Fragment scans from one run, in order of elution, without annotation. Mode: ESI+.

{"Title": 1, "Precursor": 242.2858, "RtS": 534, "peaks": [[85.098, 100], [184.893, 66], [84.063, 36], [107.965, 34], [226.214, 32]]}

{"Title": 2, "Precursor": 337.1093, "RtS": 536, "peaks": [[337.106, 100], [152.007, 8], [169.036, 8], [264.971, 7], [301.307, 7], [162.051, 7], [115.965, 6], [231.122, 6], [245.087, 6], [196.091, 6], [95.084, 6], [134.997, 5], [293.173, 5], [273.004, 5], [297.209, 5], [199.025, 4], [279.301, 4]]}

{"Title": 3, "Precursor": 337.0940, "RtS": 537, "peaks": [[335.268, 100], [261.128, 50], [169.031, 36], [269.117, 36], [318.176, 36], [83.082, 34], [296.186, 34], [269.868, 33], [277.139, 33], [329.268, 33], [190.895, 31], [335.219, 28], [335.179, 27], [335.303, 27], [321.185, 25]]}

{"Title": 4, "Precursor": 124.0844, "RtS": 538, "peaks": [[124.087, 100], [83.058, 3], [116.974, 1], [115.965, 1]]}

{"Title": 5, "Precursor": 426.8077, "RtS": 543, "peaks": [[90.976, 100], [226.952, 48], [190.898, 38], [284.818, 17], [408.384, 16], [258.891, 12], [188.988, 12], [208.910, 12], [147.009, 11], [222.965, 11], [293.032, 11], [81.017, 11], [123.940, 11], [242.838, 11], [378.822, 11], [252.877, 10], [177.044, 10], [155.012, 9]]}

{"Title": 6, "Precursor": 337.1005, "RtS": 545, "peaks": [[337.104, 100], [197.055, 12], [217.195, 11], [185.103, 10], [234.027, 7], [153.052, 7], [169.019, 7], [184.884, 7], [80.948, 6], [335.224, 6], [140.067, 5], [83.086, 5]]}

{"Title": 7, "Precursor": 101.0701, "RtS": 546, "peaks": [[101.070, 100], [83.088, 10], [98.008, 6]]}

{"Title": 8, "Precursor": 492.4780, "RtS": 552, "peaks": [[158.964, 100], [236.233, 83], [492.484, 72], [90.976, 63], [264.268, 54], [489.362, 36], [489.331, 33], [184.888, 23], [284.815, 22], [107.970, 19], [270.332, 19], [425.087, 18], [320.857, 17], [222.074, 17], [247.246, 17], [326.936, 16], [268.963, 15], [382.818, 15]]}

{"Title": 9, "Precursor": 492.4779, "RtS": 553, "peaks": [[158.967, 100], [237.233, 37], [236.230, 29], [284.811, 29], [326.877, 29], [286.826, 28], [184.889, 26], [301.007, 24], [489.524, 21], [253.271, 19], [353.789, 18], [327.155, 17], [378.830, 17], [190.880, 16], [213.104, 16], [216.925, 16], [231.009, 16], [392.159, 16]]}

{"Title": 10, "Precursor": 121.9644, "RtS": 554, "peaks": [[121.965, 100], [120.045, 13]]}

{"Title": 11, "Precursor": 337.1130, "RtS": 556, "peaks": [[335.223, 100], [277.154, 85], [317.097, 63], [83.086, 61], [175.962, 59], [290.870, 54], [295.100, 51], [335.199, 51], [168.034, 46], [207.099, 46], [230.135, 46], [316.972, 46]]}

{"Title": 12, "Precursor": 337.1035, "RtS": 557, "peaks": [[337.106, 100], [184.891, 11], [152.003, 7], [326.272, 7], [174.114, 6], [322.259, 6], [226.950, 5], [217.050, 4], [85.098, 4], [107.968, 4], [335.211, 4]]}

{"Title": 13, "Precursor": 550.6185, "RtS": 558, "peaks": [[550.627, 100], [298.348, 12], [226.952, 4], [475.541, 3], [456.883, 3], [244.948, 3], [287.952, 3], [95.086, 2], [291.038, 2], [280.892, 2], [233.078, 2], [545.220, 2], [190.896, 2], [256.124, 2], [278.992, 2], [271.263, 2], [416.955, 2], [421.783, 2]]}

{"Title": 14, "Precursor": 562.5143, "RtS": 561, "peaks": [[226.951, 100], [264.270, 78], [158.964, 71], [544.510, 46], [90.975, 32], [560.519, 32], [560.392, 26], [310.312, 21], [559.511, 21], [559.373, 14], [326.870, 14], [327.359, 13], [282.278, 13], [159.968, 12], [184.894, 10], [545.512, 10], [559.879, 10], [281.236, 9]]}

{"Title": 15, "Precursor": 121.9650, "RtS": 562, "peaks": [[121.966, 100], [89.186, 14]]}

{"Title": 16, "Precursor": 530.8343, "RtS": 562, "peaks": [[226.953, 100], [158.963, 62], [90.977, 31], [190.904, 28], [120.986, 10], [184.888, 10], [362.982, 8], [258.006, 7], [321.713, 7], [80.947, 7], [472.140, 7], [208.892, 6], [526.871, 6], [192.940, 6], [233.030, 6], [361.174, 6], [123.052, 6], [166.083, 6]]}

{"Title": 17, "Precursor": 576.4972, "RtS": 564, "peaks": [[200.950, 100], [533.366, 74], [372.164, 68], [216.921, 66], [317.211, 66], [300.821, 64], [546.873, 60], [411.193, 55], [336.928, 53], [352.807, 53], [343.770, 51], [574.502, 51], [172.977, 49], [312.822, 49], [339.947, 49], [154.084, 47], [276.945, 47], [361.013, 47]]}

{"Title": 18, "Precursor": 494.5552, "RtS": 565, "peaks": [[158.962, 100], [226.953, 34], [310.831, 19], [90.977, 15], [132.988, 15], [329.203, 14], [427.214, 14], [223.094, 13], [364.689, 12], [149.057, 11], [185.105, 11], [346.784, 11], [87.970, 10], [352.922, 10], [242.061, 10], [453.312, 10], [120.992, 9], [300.901, 9]]}

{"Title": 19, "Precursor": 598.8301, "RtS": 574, "peaks": [[226.952, 100], [158.966, 34], [90.976, 29], [362.924, 27], [596.382, 17], [190.904, 13], [430.932, 13], [544.991, 11], [140.819, 10], [294.947, 10], [496.987, 10], [158.937, 9], [356.210, 9], [310.275, 8], [327.232, 8], [364.919, 8], [529.245, 8], [209.920, 7]]}

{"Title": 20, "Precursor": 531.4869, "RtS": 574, "peaks": [[226.952, 100], [531.487, 94], [158.964, 30], [90.977, 28], [362.928, 8], [184.888, 7], [394.884, 6], [226.994, 6], [306.243, 5], [294.941, 5], [198.092, 5], [416.931, 5], [80.947, 5], [395.256, 5], [227.943, 4], [190.882, 4], [195.976, 4], [216.921, 4]]}

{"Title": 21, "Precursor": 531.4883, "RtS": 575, "peaks": [[531.486, 100], [226.953, 49], [158.964, 17], [90.978, 12], [529.339, 5], [529.396, 3], [529.304, 3], [259.144, 3], [362.934, 3], [234.020, 2], [239.089, 2], [336.801, 2], [83.083, 2], [208.911, 2], [286.806, 2], [515.259, 2], [275.196, 2], [159.968, 2]]}

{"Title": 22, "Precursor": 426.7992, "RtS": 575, "peaks": [[90.976, 100], [226.953, 22], [190.903, 19], [184.888, 13], [176.090, 11], [356.399, 10], [380.841, 8], [383.062, 8], [259.246, 8], [209.069, 8], [242.266, 8], [319.951, 8], [423.787, 8], [138.109, 7], [296.120, 7], [313.092, 7], [298.950, 7], [391.094, 7]]}

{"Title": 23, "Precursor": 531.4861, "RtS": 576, "peaks": [[531.487, 100], [226.951, 36], [90.976, 11], [158.964, 11], [362.925, 4], [192.896, 3], [227.949, 2], [320.991, 2], [297.088, 2], [450.320, 2], [294.942, 2], [326.933, 2], [529.200, 2], [127.055, 2], [291.102, 2], [291.985, 2], [463.974, 2], [418.989, 2]]}

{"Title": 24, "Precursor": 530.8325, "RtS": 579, "peaks": [[226.951, 100], [90.977, 22], [158.963, 18], [192.902, 7], [104.991, 5], [362.923, 5], [184.893, 5], [293.867, 4], [528.980, 4], [158.923, 4], [227.953, 4], [256.907, 4], [294.941, 4], [528.337, 4], [495.288, 4], [80.924, 4], [190.021, 4], [235.214, 4]]}

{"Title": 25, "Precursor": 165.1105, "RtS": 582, "peaks": [[124.086, 100], [165.113, 71], [125.084, 11], [107.017, 10], [83.065, 8], [120.007, 8], [145.963, 8], [107.056, 6], [151.063, 6]]}

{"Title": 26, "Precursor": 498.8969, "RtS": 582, "peaks": [[226.953, 100], [158.964, 50], [90.976, 47], [497.334, 13], [362.924, 12], [497.021, 12], [496.331, 11], [242.276, 11], [201.042, 10], [453.257, 10], [302.833, 9], [448.907, 9], [224.997, 9], [495.573, 9], [496.838, 9], [294.950, 9], [216.924, 8], [159.968, 8]]}

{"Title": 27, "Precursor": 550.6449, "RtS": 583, "peaks": [[298.349, 100], [90.977, 40], [299.347, 23], [423.024, 21], [548.357, 19], [218.914, 19], [243.938, 19], [216.920, 18], [352.804, 18], [321.239, 15], [216.889, 13], [279.941, 13], [319.833, 13], [196.127, 13], [226.935, 13], [261.926, 13], [434.947, 13], [83.086, 12]]}

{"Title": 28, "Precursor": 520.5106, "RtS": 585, "peaks": [[264.270, 100], [520.514, 63], [265.272, 25], [282.278, 19], [226.958, 18], [252.269, 10], [216.921, 9], [80.948, 8], [158.963, 7], [283.278, 7], [264.189, 7], [270.321, 5], [281.309, 5], [451.434, 5], [517.333, 5], [111.120, 5], [440.148, 5], [174.053, 4]]}

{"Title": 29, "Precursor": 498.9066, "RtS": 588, "peaks": [[226.955, 100], [158.962, 30], [90.979, 17], [496.570, 16], [362.931, 12], [362.893, 10], [497.247, 9], [262.992, 8], [431.909, 8], [202.973, 7], [215.052, 7], [476.993, 7], [495.560, 7], [497.008, 6], [205.115, 6], [134.988, 6], [255.119, 6], [443.003, 6]]}

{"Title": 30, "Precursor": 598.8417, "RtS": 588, "peaks": [[226.952, 100], [362.926, 32], [158.964, 22], [294.941, 14], [430.910, 14], [363.928, 10], [596.387, 9], [226.908, 8], [227.946, 7], [431.926, 6], [554.876, 6], [368.951, 5], [216.921, 5], [80.947, 5], [334.075, 5], [595.934, 5], [132.986, 5], [446.379, 5]]}

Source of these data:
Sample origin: Homo sapiens
Acquired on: impact
Extract: ethanol-water (9:1)
Method: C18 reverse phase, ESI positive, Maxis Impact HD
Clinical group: healthy
Material: feces
Time: day 2
Title: Malawi Legume Study
MassIVE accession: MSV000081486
